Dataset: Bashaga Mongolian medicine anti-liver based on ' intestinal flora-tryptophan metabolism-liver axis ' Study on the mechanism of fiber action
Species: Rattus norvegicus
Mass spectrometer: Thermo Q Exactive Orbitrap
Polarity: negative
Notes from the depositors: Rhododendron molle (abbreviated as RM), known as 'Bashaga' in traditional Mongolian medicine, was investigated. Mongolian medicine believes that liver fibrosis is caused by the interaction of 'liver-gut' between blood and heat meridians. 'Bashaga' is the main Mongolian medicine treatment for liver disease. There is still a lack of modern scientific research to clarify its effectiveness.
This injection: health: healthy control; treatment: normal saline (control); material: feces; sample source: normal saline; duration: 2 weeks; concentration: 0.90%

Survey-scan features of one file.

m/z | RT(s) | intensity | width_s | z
371.1533 | 250 | 1.0e5 | 9 | -
523.3640 | 250 | 7.6e4 | 50 | -
283.1915 | 250 | 7.4e4 | 19 | -
530.3338 | 250 | 7.0e4 | 13 | -
278.6064 | 250 | 6.9e4 | 9 | -
445.2443 | 250 | 5.5e4 | 17 | -
559.2931 | 250 | 5.0e4 | 9 | -
169.8866 | 250 | 4.6e4 | 11 | -
347.1865 | 252 | 3.6e5 | 11 | -
355.2491 | 252 | 3.5e5 | 13 | -
201.8014 | 252 | 2.7e5 | 80 | -
316.1167 | 252 | 2.6e5 | 21 | 2
497.3489 | 252 | 2.3e5 | 15 | -
551.3590 | 252 | 2.1e5 | 24 | 1
341.1031 | 252 | 1.9e5 | 6 | -
609.3294 | 252 | 1.4e5 | 11 | -
413.1242 | 252 | 1.2e5 | 9 | -
331.1552 | 252 | 1.0e5 | 11 | -
349.1686 | 252 | 6.9e4 | 21 | -
153.8990 | 252 | 5.0e4 | 11 | -
419.2102 | 252 | 5.0e4 | 17 | -
751.2311 | 252 | 5.0e4 | 15 | -
503.2325 | 254 | 2.3e5 | 17 | -
397.2217 | 254 | 1.9e5 | 13 | -
299.1289 | 254 | 1.9e5 | 13 | -
801.3376 | 254 | 1.6e5 | 9 | -
242.1760 | 254 | 1.5e5 | 9 | -
465.2859 | 254 | 1.3e5 | 52 | -
447.2753 | 254 | 1.2e5 | 30 | -
377.2334 | 254 | 1.2e5 | 15 | -
207.9306 | 254 | 1.1e5 | 49 | -
463.2703 | 254 | 9.3e4 | 24 | -
473.2545 | 254 | 8.5e4 | 28 | -
167.1068 | 254 | 8.0e4 | 15 | -
198.8077 | 254 | 7.8e4 | 26 | -
218.8759 | 254 | 5.3e4 | 15 | -
183.1382 | 256 | 3.3e5 | 9 | -
485.2909 | 256 | 3.0e5 | 13 | -
519.3329 | 256 | 2.9e5 | 11 | 1
177.0548 | 256 | 2.8e5 | 9 | -
569.3148 | 256 | 2.6e5 | 13 | -
505.3177 | 256 | 2.4e5 | 17 | -
521.3111 | 256 | 2.0e5 | 21 | -
445.1141 | 256 | 1.8e5 | 17 | -
517.3174 | 256 | 1.6e5 | 17 | -
361.1664 | 256 | 1.3e5 | 17 | -
489.2862 | 256 | 1.2e5 | 56 | -
374.1049 | 256 | 1.1e5 | 15 | -
331.2128 | 256 | 1.1e5 | 52 | -
549.3442 | 256 | 9.7e4 | 24 | -
158.8457 | 256 | 8.4e4 | 32 | -
557.2778 | 256 | 5.9e4 | 30 | -
475.2683 | 258 | 5.0e5 | 19 | 1
553.2109 | 258 | 4.9e5 | 11 | -
319.0950 | 258 | 4.8e5 | 6 | -
815.5674 | 258 | 4.4e5 | 11 | -
581.2790 | 258 | 4.1e5 | 11 | 1
435.2867 | 258 | 3.9e5 | 11 | -
487.2373 | 258 | 2.8e5 | 17 | -
343.1190 | 258 | 2.7e5 | 13 | -
414.2322 | 258 | 2.6e5 | 13 | -
293.1397 | 258 | 2.5e5 | 9 | -
957.5066 | 258 | 2.5e5 | 9 | -
395.2437 | 258 | 2.5e5 | 26 | -
493.3174 | 258 | 2.1e5 | 69 | 1
413.1636 | 258 | 2.0e5 | 56 | -
377.1996 | 258 | 1.9e5 | 17 | -
533.3120 | 258 | 1.7e5 | 34 | -
153.1274 | 258 | 1.2e5 | 11 | -
361.2024 | 258 | 1.1e5 | 15 | -
473.2751 | 258 | 1.0e5 | 15 | -
527.3588 | 258 | 5.7e4 | 34 | -
565.3382 | 258 | 3.6e4 | 15 | -
441.1953 | 258 | 3.1e4 | 11 | -
414.0282 | 260 | 2.4e5 | 8 | -
525.3434 | 260 | 2.1e5 | 54 | 1
477.3224 | 260 | 2.1e5 | 45 | 1
226.8008 | 260 | 1.8e5 | 72 | -
448.9970 | 260 | 1.7e5 | 8 | -
357.2285 | 260 | 1.5e5 | 15 | -
425.9724 | 260 | 1.3e5 | 8 | -
537.2534 | 260 | 1.0e5 | 11 | -
615.2823 | 260 | 9.7e4 | 11 | -
525.2524 | 260 | 8.3e4 | 24 | -
550.3018 | 260 | 8.3e4 | 13 | -
313.2021 | 260 | 7.9e4 | 17 | -
496.3361 | 260 | 7.2e4 | 35 | -
565.2478 | 262 | 4.3e5 | 9 | -
503.3014 | 262 | 3.2e5 | 13 | 1
403.2700 | 262 | 2.8e5 | 11 | -
457.2963 | 262 | 1.1e5 | 9 | -
239.1286 | 262 | 1.0e5 | 19 | -
571.3492 | 262 | 5.5e4 | 22 | -
567.3537 | 262 | 5.3e4 | 24 | -
557.3137 | 262 | 4.0e4 | 30 | -
453.2343 | 265 | 4.2e5 | 6 | -
351.2177 | 265 | 3.3e5 | 69 | -
463.3068 | 265 | 3.1e5 | 60 | 1
987.5174 | 265 | 2.5e5 | 9 | -
257.1757 | 265 | 1.5e5 | 15 | -
419.2803 | 265 | 1.5e5 | 17 | -
547.2939 | 265 | 1.3e5 | 15 | -
500.2980 | 265 | 1.0e5 | 6 | 1
487.2704 | 265 | 5.7e4 | 37 | -
279.6143 | 267 | 4.7e5 | 19 | 2
369.0915 | 267 | 3.6e5 | 9 | -
459.2755 | 267 | 2.9e5 | 13 | -
321.1708 | 267 | 2.8e5 | 11 | -
565.2835 | 267 | 1.6e5 | 15 | -
511.2730 | 267 | 1.1e5 | 26 | -
568.3021 | 267 | 9.4e4 | 9 | -
379.2492 | 267 | 9.0e4 | 13 | -
505.2807 | 267 | 8.4e4 | 9 | -
812.3506 | 267 | 7.9e4 | 24 | -
685.2542 | 267 | 7.8e4 | 13 | -
525.2889 | 267 | 7.5e4 | 28 | -
524.3309 | 267 | 6.6e4 | 26 | -
229.1804 | 267 | 6.6e4 | 21 | -
345.1717 | 267 | 6.2e4 | 19 | -
439.1794 | 267 | 6.2e4 | 35 | -
671.2757 | 269 | 4.9e5 | 9 | 1
503.3383 | 269 | 4.6e5 | 11 | 1
359.2805 | 269 | 4.4e5 | 13 | 1
167.1431 | 269 | 3.4e5 | 9 | -
473.2910 | 269 | 2.7e5 | 13 | 1
354.0095 | 269 | 2.2e5 | 9 | -
319.0404 | 269 | 2.1e5 | 9 | -
675.3067 | 269 | 1.6e5 | 11 | 1
394.2448 | 269 | 1.6e5 | 13 | -
330.0870 | 269 | 1.4e5 | 9 | -
355.2128 | 269 | 1.1e5 | 73 | -
395.2074 | 269 | 7.0e4 | 26 | -
631.2766 | 269 | 6.5e4 | 9 | -
583.2936 | 269 | 5.2e4 | 11 | -
407.2443 | 269 | 5.2e4 | 24 | -
421.2240 | 269 | 4.8e4 | 13 | -
299.1863 | 271 | 3.6e5 | 11 | -
526.3207 | 271 | 2.6e5 | 11 | 1
379.2126 | 271 | 2.6e5 | 9 | -
399.2373 | 271 | 1.7e5 | 17 | -
539.3040 | 271 | 1.6e5 | 37 | -
393.2647 | 271 | 7.9e4 | 21 | -
385.1680 | 271 | 7.5e4 | 22 | -
342.2001 | 271 | 7.5e4 | 9 | -
111.0187 | 271 | 5.7e4 | 35 | -
551.3033 | 273 | 2.0e5 | 13 | -
552.3182 | 273 | 1.3e5 | 13 | -
397.1683 | 273 | 1.2e5 | 31 | -
415.2156 | 273 | 1.1e5 | 7 | -
535.2735 | 273 | 1.0e5 | 13 | -
559.3487 | 273 | 8.2e4 | 17 | -
451.2165 | 273 | 8.1e4 | 13 | -
286.6221 | 273 | 6.5e4 | 13 | -
315.2178 | 273 | 5.4e4 | 17 | -
254.1478 | 273 | 5.3e4 | 32 | -
326.2056 | 273 | 5.3e4 | 41 | -
417.2296 | 273 | 4.7e4 | 15 | -
243.1235 | 273 | 4.6e4 | 17 | -
529.3383 | 273 | 4.5e4 | 50 | -
855.4741 | 275 | 3.4e5 | 11 | 1
485.2910 | 275 | 2.8e5 | 11 | 1
974.4961 | 275 | 1.5e5 | 9 | -
361.2029 | 275 | 9.8e4 | 11 | -
417.2646 | 275 | 9.1e4 | 45 | -
535.3638 | 275 | 8.3e4 | 13 | -
506.3201 | 275 | 5.3e4 | 22 | -
236.0781 | 275 | 5.1e4 | 9 | -
129.0545 | 275 | 4.7e4 | 35 | -
280.6221 | 278 | 1.9e5 | 24 | 2
339.2176 | 278 | 8.1e4 | 28 | -
213.1127 | 278 | 7.3e4 | 9 | -
515.3224 | 278 | 5.9e4 | 11 | -
435.2391 | 278 | 4.0e4 | 28 | -
521.3482 | 280 | 4.5e5 | 9 | 1
293.1396 | 280 | 2.9e5 | 9 | -
337.2021 | 280 | 1.7e5 | 13 | -
271.1552 | 280 | 1.5e5 | 22 | -
403.1796 | 280 | 4.8e4 | 9 | -
283.1915 | 280 | 3.0e4 | 17 | -
333.2071 | 282 | 3.5e5 | 9 | -
253.1443 | 282 | 3.5e5 | 35 | -
323.1530 | 282 | 1.5e5 | 11 | -
727.2396 | 282 | 1.5e5 | 7 | -
347.1864 | 282 | 1.2e5 | 22 | -
335.1864 | 282 | 9.9e4 | 20 | -
509.3482 | 282 | 9.7e4 | 63 | -
309.1708 | 282 | 7.9e4 | 17 | -
540.3066 | 282 | 6.4e4 | 26 | -
125.8719 | 282 | 6.4e4 | 39 | -
553.3745 | 282 | 5.8e4 | 71 | -
221.8420 | 282 | 5.6e4 | 46 | -
423.2390 | 282 | 4.3e4 | 50 | -
316.7391 | 282 | 4.1e4 | 28 | -
114.9328 | 282 | 3.2e4 | 13 | -
498.2897 | 284 | 4.2e5 | 9 | -
399.1846 | 284 | 2.0e5 | 15 | -
331.1553 | 284 | 1.6e5 | 7 | -
257.8191 | 284 | 1.5e5 | 44 | -
241.1442 | 284 | 1.1e5 | 22 | -
285.2072 | 284 | 1.0e5 | 11 | -
